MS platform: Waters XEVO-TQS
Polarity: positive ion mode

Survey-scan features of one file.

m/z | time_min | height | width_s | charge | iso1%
844.329 | 10.30 | 1.3e8 | 189 | - | -
846.037 | 10.30 | 1.3e8 | 189 | - | -
846.290 | 10.30 | 1.3e8 | 190 | - | -
846.353 | 10.30 | 1.3e8 | 189 | - | -
794.170 | 10.30 | 1.2e8 | 56 | - | -
819.850 | 10.30 | 1.1e8 | 71 | 2 | 117
898.031 | 10.32 | 1.3e8 | 187 | - | -
897.904 | 10.32 | 1.3e8 | 182 | - | -
897.841 | 10.32 | 1.3e8 | 181 | - | -
897.715 | 10.32 | 1.3e8 | 187 | 2 | 100
895.817 | 10.32 | 1.3e8 | 200 | - | -
898.157 | 10.32 | 1.3e8 | 184 | - | -
898.094 | 10.32 | 1.3e8 | 184 | - | -
870.516 | 10.32 | 1.3e8 | 188 | - | -
794.107 | 10.32 | 1.2e8 | 67 | 1 | 65
820.609 | 10.32 | 1.2e8 | 69 | - | -
792.335 | 10.32 | 8.4e7 | 55 | - | -
792.146 | 10.32 | 8.3e7 | 78 | 1 | 63
897.778 | 10.34 | 1.3e8 | 182 | 2 | 100
846.480 | 10.34 | 1.3e8 | 178 | - | -
869.883 | 10.34 | 1.3e8 | 189 | - | -
872.224 | 10.34 | 1.3e8 | 187 | - | -
820.293 | 10.34 | 1.3e8 | 115 | 2 | 70
820.420 | 10.34 | 1.3e8 | 98 | 1 | 61
819.977 | 10.34 | 1.3e8 | 90 | 2 | 100
820.040 | 10.34 | 1.3e8 | 100 | 2 | 95
794.043 | 10.34 | 1.2e8 | 67 | 1 | 65
794.359 | 10.34 | 1.2e8 | 61 | 2 | 62
794.486 | 10.34 | 1.1e8 | 72 | 1 | 53
793.917 | 10.34 | 1.1e8 | 66 | 1 | 70
820.862 | 10.34 | 1.0e8 | 67 | 2 | 89
818.143 | 10.34 | 1.0e8 | 82 | 2 | 66
818.016 | 10.34 | 9.6e7 | 87 | 2 | 88
818.396 | 10.34 | 9.5e7 | 86 | 1 | 62
844.393 | 10.36 | 1.3e8 | 125 | - | -
872.097 | 10.36 | 1.3e8 | 186 | - | -
897.968 | 10.38 | 1.3e8 | 181 | - | -
845.974 | 10.39 | 1.3e8 | 186 | - | -
818.079 | 10.41 | 9.9e7 | 83 | - | -
332.550 | 10.41 | 8.4e7 | 142 | - | -
